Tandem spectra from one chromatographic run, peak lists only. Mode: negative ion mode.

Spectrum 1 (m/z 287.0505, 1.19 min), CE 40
(78.9593,0.222),(79.9576,0.123),(88.0407,0.098),(124.0078,1.000),(132.0306,0.329)

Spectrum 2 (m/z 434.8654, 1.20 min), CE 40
(76.9569,0.051),(78.9594,0.576),(92.9289,0.076),(96.9699,0.076),(124.0078,1.000),(168.0275,0.109),(183.2022,0.064),(189.8635,0.091),(272.7356,0.062),(287.9865,0.170),(336.0941,0.063),(365.3618,0.065),(397.9315,0.067),(403.9210,0.061),(416.9731,0.125)

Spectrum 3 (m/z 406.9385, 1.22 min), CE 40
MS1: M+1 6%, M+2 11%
(78.9593,0.059),(79.9580,0.070),(96.9697,0.040),(124.0078,1.000),(168.0283,0.052),(243.9654,0.060),(271.0043,0.120)

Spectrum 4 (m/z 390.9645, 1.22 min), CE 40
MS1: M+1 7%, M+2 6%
(78.9592,0.049),(79.9576,0.057),(124.0078,1.000),(154.0128,0.042),(168.0283,0.092),(243.9669,0.086),(271.0046,0.146)

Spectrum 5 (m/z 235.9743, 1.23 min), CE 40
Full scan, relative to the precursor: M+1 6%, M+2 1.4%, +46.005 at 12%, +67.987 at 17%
(59.0140,1.000),(79.9575,0.046),(124.0078,0.494),(154.0128,0.083),(191.9845,0.084),(235.9736,0.046)

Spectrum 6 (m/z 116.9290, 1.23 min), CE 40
(99.9261,0.325),(100.9261,0.015),(116.9289,1.000)

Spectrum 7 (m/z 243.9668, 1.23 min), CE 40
(78.9593,0.064),(79.9576,0.119),(99.9262,0.119),(124.0078,1.000),(132.0307,0.050),(168.0284,0.059)

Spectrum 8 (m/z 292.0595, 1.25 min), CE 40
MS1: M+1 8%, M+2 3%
(79.9576,0.098),(124.0078,1.000),(145.0622,0.083)

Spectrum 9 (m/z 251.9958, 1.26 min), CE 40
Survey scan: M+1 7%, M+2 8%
(78.9593,0.044),(79.9576,0.108),(89.0247,0.072),(124.0078,1.000),(154.0126,0.098)

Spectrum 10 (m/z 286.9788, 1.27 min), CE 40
(78.9592,0.045),(79.9576,0.150),(124.0078,1.000)

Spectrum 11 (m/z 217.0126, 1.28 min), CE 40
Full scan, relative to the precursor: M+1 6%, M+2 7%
(89.0247,1.000)

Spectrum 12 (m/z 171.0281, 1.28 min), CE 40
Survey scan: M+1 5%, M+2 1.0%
(89.0246,1.000)

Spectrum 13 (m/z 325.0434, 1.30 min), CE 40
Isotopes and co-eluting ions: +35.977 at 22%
(88.0407,0.966),(145.0626,1.000),(172.9425,0.454),(267.7235,0.425),(302.3011,0.483)

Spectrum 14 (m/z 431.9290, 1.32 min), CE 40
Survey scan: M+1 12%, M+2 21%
(59.0139,1.000),(235.9733,0.665),(302.2899,0.654),(407.4253,0.241)

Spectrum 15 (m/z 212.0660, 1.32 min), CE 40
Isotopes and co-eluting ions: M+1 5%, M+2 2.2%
(88.0406,1.000),(130.0626,0.250)

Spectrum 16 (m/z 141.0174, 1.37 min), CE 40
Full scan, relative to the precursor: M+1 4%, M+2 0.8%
(59.0140,1.000)

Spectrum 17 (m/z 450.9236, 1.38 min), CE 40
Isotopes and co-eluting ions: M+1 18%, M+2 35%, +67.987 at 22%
(59.0141,1.000),(67.0291,0.073),(99.0096,0.112),(151.1421,0.090),(156.9913,0.514),(427.9194,0.090)

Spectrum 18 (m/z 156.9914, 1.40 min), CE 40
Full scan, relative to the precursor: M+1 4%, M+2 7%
(59.0140,1.000)

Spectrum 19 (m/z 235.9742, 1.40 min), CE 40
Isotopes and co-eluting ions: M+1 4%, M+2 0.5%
(59.0140,1.000),(191.9846,0.080),(235.9742,0.051)

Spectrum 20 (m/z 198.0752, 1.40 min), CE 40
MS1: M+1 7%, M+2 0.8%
(88.0407,0.046),(116.0721,1.000)

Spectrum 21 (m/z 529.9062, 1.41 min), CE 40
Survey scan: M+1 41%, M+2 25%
(54.0852,0.091),(57.9717,0.096),(59.0141,1.000),(172.9659,0.116),(203.0008,0.123),(235.9738,0.892),(426.4108,0.134)

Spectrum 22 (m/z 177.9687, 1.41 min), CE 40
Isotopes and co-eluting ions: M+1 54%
(59.0140,1.000),(91.9317,0.044),(96.9699,0.071)

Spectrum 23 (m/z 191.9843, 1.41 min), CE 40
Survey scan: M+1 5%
(59.0140,1.000),(107.9268,0.062)

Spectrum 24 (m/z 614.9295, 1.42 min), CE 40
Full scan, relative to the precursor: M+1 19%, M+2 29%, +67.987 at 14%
(59.0140,0.749),(79.9124,0.081),(80.9739,0.086),(87.9919,0.089),(124.1083,0.077),(141.0174,1.000),(149.1372,0.130),(213.8266,0.084),(302.2909,0.126),(612.8562,0.098)

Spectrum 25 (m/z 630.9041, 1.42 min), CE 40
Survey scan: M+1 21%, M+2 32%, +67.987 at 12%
(59.0142,1.000),(120.9494,0.198),(125.9287,0.158),(132.0453,0.190),(135.8374,0.166),(141.0172,0.827),(156.9916,0.219),(190.7841,0.178),(302.2838,0.506),(302.3198,0.173),(361.9242,0.199),(394.6799,0.210),(440.5073,0.213),(583.8357,0.236),(621.5563,0.232)

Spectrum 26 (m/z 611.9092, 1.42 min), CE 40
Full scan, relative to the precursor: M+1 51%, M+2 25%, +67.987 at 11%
(51.9489,0.184),(59.0140,1.000),(94.0189,0.229),(141.0172,0.345),(172.9532,0.241),(184.0200,0.214),(184.0993,0.243),(202.9919,0.251),(235.9745,0.771),(302.2722,0.441),(302.3091,0.370),(317.9770,0.232),(464.3345,0.268),(530.0446,0.231),(591.0187,0.232)

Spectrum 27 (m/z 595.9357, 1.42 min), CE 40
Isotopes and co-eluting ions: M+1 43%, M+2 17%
(59.0141,1.000),(59.0168,0.201),(67.8982,0.183),(80.9681,0.237),(141.0175,0.386),(235.9738,0.350),(286.8606,0.217),(302.2900,0.300),(493.0868,0.258)

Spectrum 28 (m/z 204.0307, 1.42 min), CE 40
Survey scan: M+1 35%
(59.0583,0.039),(106.0056,0.047),(121.9162,0.068),(161.8952,0.055),(162.8942,0.102),(204.0310,1.000)

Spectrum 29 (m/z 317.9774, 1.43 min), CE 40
(59.0140,1.000),(141.0174,0.051),(191.9841,0.085),(235.9740,0.542),(302.3033,0.041)

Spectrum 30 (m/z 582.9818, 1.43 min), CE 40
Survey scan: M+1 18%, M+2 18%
(59.0142,0.650),(94.0994,0.394),(110.9863,0.414),(130.8236,0.332),(141.0173,1.000),(149.0111,0.398),(241.0062,0.431),(262.1121,0.423),(267.7327,0.373)

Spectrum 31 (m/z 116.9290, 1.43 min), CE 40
(99.9262,0.318),(100.9264,0.034),(116.9289,1.000)

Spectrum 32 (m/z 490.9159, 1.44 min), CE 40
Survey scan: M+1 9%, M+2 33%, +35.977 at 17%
(59.0139,1.000),(141.0173,0.490),(156.9915,0.467),(202.9866,0.247),(251.7179,0.211),(302.3020,0.277)

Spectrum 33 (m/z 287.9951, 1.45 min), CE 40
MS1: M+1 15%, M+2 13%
(51.9662,0.100),(54.9250,0.099),(59.0140,1.000),(198.0261,0.120),(278.2390,0.113)

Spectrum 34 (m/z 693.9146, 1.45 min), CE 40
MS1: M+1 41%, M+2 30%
(59.0139,0.867),(66.0772,0.459),(178.9183,0.442),(235.9731,0.546),(277.7888,0.672),(302.3072,1.000)

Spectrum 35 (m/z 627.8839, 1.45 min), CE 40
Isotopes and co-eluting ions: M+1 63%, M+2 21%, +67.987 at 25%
(59.0140,1.000),(66.9426,0.556),(115.9414,0.642),(159.0809,0.809)

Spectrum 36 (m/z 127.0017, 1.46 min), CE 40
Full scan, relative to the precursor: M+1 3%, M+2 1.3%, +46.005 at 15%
(59.0140,1.000),(70.1035,0.057),(101.1413,0.067)

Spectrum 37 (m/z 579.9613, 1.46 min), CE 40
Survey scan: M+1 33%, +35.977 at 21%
(59.0139,0.983),(80.9699,1.000),(141.0170,0.993),(145.8613,0.860),(166.0520,0.851),(169.9159,0.854),(302.2856,0.793)

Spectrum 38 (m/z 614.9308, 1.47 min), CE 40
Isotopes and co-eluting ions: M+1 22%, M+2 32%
(59.0140,1.000),(86.0543,0.407),(119.9637,0.340),(141.0173,0.810),(302.2951,0.623)

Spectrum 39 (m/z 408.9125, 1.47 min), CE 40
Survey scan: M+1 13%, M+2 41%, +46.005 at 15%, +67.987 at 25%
(59.0140,1.000),(89.0657,0.420),(212.9132,0.513),(213.9098,0.516),(254.8622,0.530),(302.2774,0.755),(302.3126,0.568),(387.0086,0.454)

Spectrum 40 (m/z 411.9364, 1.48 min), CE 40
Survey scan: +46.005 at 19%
(54.0602,0.209),(59.0141,1.000),(67.0093,0.198),(235.9745,0.636)

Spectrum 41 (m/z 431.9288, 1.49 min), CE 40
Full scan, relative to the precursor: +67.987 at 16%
(51.3384,0.059),(59.0140,1.000),(73.5984,0.057),(91.3186,0.078),(148.6041,0.064),(172.7002,0.070),(235.9740,0.836),(296.4494,0.079),(302.3050,0.089),(313.3944,0.070)

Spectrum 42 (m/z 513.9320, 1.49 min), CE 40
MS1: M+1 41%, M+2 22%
(52.9053,0.096),(59.0141,1.000),(88.0978,0.088),(141.0173,0.348),(191.9834,0.112),(235.9745,0.823),(317.9781,0.178)

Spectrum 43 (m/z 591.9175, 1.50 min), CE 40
(59.0139,1.000),(152.0054,0.354),(234.9752,0.388),(235.9735,0.504)

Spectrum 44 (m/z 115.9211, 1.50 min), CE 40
(99.9261,0.424),(115.9210,1.000)

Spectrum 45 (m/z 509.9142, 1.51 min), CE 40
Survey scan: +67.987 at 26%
(114.1829,0.490),(157.5272,0.346),(246.4007,0.448),(302.2820,1.000),(302.3177,0.414),(347.2295,0.410)

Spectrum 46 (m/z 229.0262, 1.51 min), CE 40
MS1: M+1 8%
(66.5119,0.066),(67.4393,0.063),(80.1969,0.067),(86.3300,0.072),(138.6123,0.067),(145.0989,0.131),(229.0257,1.000)

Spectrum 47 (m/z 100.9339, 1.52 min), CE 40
(57.0346,0.119),(100.9339,1.000)

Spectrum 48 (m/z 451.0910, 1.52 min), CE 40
(53.0575,0.339),(59.0140,0.698),(99.9397,0.381),(112.9885,0.455),(145.0149,0.622),(166.9329,0.323),(180.1667,0.301),(302.2889,0.644),(451.0903,1.000)

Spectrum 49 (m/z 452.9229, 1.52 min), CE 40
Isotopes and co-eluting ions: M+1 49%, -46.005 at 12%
(59.0140,1.000),(73.0726,0.391),(171.9839,0.342),(419.1747,0.374)

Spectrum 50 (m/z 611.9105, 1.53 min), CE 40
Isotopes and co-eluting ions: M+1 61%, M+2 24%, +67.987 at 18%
(70.1348,0.337),(73.0784,0.369),(109.4225,0.339),(158.7277,0.395),(181.8381,0.445),(302.3014,1.000)

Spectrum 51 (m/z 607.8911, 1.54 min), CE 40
(50.0482,0.370),(59.0138,1.000),(146.1208,0.414),(153.0623,0.362),(235.9746,0.590),(302.2938,0.487),(573.3076,0.427)

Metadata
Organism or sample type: Mus musculus
MS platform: Thermo Q Exactive HF hybrid Orbitrap
Study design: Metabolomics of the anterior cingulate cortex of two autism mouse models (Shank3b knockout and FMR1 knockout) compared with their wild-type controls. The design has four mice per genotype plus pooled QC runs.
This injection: genotype: wild type; material: anterior cingulate cortex; strain: FVB129 (wild-type control for FMR1); chromatography: Reversed phase; Thermo Hypersil GOLD aQ (100 x 2.1mm,1.9um); treatment: WT
Study: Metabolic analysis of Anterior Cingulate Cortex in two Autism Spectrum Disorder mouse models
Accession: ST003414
